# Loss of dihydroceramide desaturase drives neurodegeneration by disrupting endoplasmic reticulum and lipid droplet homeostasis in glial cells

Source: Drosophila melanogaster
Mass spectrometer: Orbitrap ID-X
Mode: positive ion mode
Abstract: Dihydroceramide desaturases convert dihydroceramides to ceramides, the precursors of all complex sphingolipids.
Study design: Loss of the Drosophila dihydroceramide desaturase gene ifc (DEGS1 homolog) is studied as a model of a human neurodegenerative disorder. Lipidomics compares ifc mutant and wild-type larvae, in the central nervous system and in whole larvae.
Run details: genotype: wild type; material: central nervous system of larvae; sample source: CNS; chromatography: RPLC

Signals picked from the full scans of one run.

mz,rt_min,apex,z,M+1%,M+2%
759.600,18.39,6.6e4,-,-,-
885.531,18.40,8.0e4,1,44,-
857.710,18.40,6.7e4,-,-,-
800.554,18.40,2.5e5,-,-,-
843.695,18.40,6.4e4,-,-,-
700.473,18.42,1.1e5,1,40,-
1208.001,18.42,5.2e4,1,68,-
858.714,18.42,4.7e4,-,-,-
631.470,18.42,1.2e5,1,51,-
801.557,18.42,9.0e4,-,-,-
614.180,18.42,5.1e4,1,46,-
813.441,18.42,4.5e4,1,62,-
677.466,18.42,4.4e4,-,-,-
638.572,18.43,6.9e4,1,43,-
673.455,18.43,4.3e4,1,53,-
624.604,18.44,1.2e5,1,44,-
575.503,18.44,1.2e5,1,39,-
611.592,18.44,6.0e4,-,-,-
1181.038,18.44,5.8e4,1,84,-
639.640,18.44,5.5e4,1,37,-
667.671,18.45,2.2e5,1,50,16
611.609,18.45,8.9e4,1,45,-
653.656,18.45,3.3e5,1,52,13
610.588,18.46,1.4e5,-,-,-
718.538,18.46,1.2e5,1,57,-
744.554,18.46,1.0e5,1,39,-
728.559,18.46,6.6e4,-,-,-
786.601,18.46,5.9e4,-,-,-
938.285,18.47,9.3e4,-,-,-
939.286,18.49,7.7e4,1,80,51
965.296,18.49,7.6e4,1,81,71
774.637,18.53,4.8e4,1,50,-
692.619,18.55,1.3e5,1,52,-
627.496,18.55,2.6e5,1,60,18
622.541,18.55,2.4e5,1,46,11
650.572,18.55,2.4e5,1,41,8
664.588,18.55,1.4e5,1,44,10
601.519,18.55,1.2e5,1,41,-
657.486,18.55,1.2e5,1,45,-
726.489,18.55,1.2e5,1,35,-
663.567,18.55,7.2e4,1,39,-
699.470,18.55,5.2e4,-,-,-
709.499,18.55,4.8e4,1,55,-
706.634,18.55,4.7e4,1,45,-
223.192,18.55,4.2e4,-,-,-
703.482,18.55,4.2e4,1,49,-
208.181,18.57,5.3e4,-,-,-
649.552,18.57,5.0e4,-,-,-
251.223,18.61,4.1e4,-,-,-
718.538,18.65,1.4e5,-,-,-
716.523,18.65,5.6e4,-,-,-
728.558,18.65,5.3e4,-,-,-
742.538,18.65,5.0e4,-,-,-
730.575,18.69,2.5e5,1,48,11
253.239,18.69,1.4e5,-,-,-
774.540,18.69,4.5e4,1,34,-
706.575,18.71,9.0e4,1,38,-
636.556,18.77,1.6e5,1,47,10
641.512,18.77,8.7e4,-,-,-
587.549,18.80,2.6e5,1,41,-
609.604,18.80,1.7e5,1,34,-
568.566,18.80,7.0e4,-,-,-
844.541,18.80,6.0e4,1,57,-
908.553,18.80,5.7e4,-,-,-
642.515,18.80,4.5e4,-,-,-
623.620,18.81,3.0e5,1,44,-
862.535,18.81,1.0e5,1,26,-
792.528,18.81,6.0e4,1,48,-
952.518,18.81,5.0e4,1,40,-
638.656,18.82,2.6e5,1,52,12
833.711,18.82,2.0e5,1,58,-
838.524,18.82,7.5e4,1,43,-
834.513,18.82,5.1e4,1,44,31
819.695,18.82,1.7e5,1,47,15
1464.173,18.82,9.0e4,1,82,52
592.575,18.82,7.6e4,-,-,-
770.545,18.82,7.5e4,-,-,-
855.515,18.82,5.9e4,1,46,-
1486.154,18.82,5.1e4,1,124,-
833.533,18.82,5.0e4,1,53,-
861.532,18.83,1.9e5,-,-,-
816.543,18.83,8.0e4,1,69,-
839.550,18.83,5.7e4,-,-,-
704.559,18.85,3.0e5,-,-,-
604.497,18.86,2.6e5,1,31,-
661.528,18.86,2.3e5,-,-,-
707.492,18.86,1.9e5,1,50,11
766.534,18.86,1.8e5,1,44,-
591.571,18.86,1.7e5,-,-,-
738.505,18.86,1.6e5,-,-,-
550.629,18.86,1.4e5,1,37,-
624.640,18.86,1.4e5,1,58,-
849.273,18.86,1.3e5,1,72,44
592.461,18.86,1.2e5,-,-,-
781.555,18.86,9.5e4,-,-,-
564.430,18.86,9.2e4,-,-,-
980.595,18.86,7.6e4,-,-,-
569.364,18.86,7.3e4,-,-,-
633.497,18.86,7.2e4,-,-,-
493.353,18.86,6.1e4,-,-,-
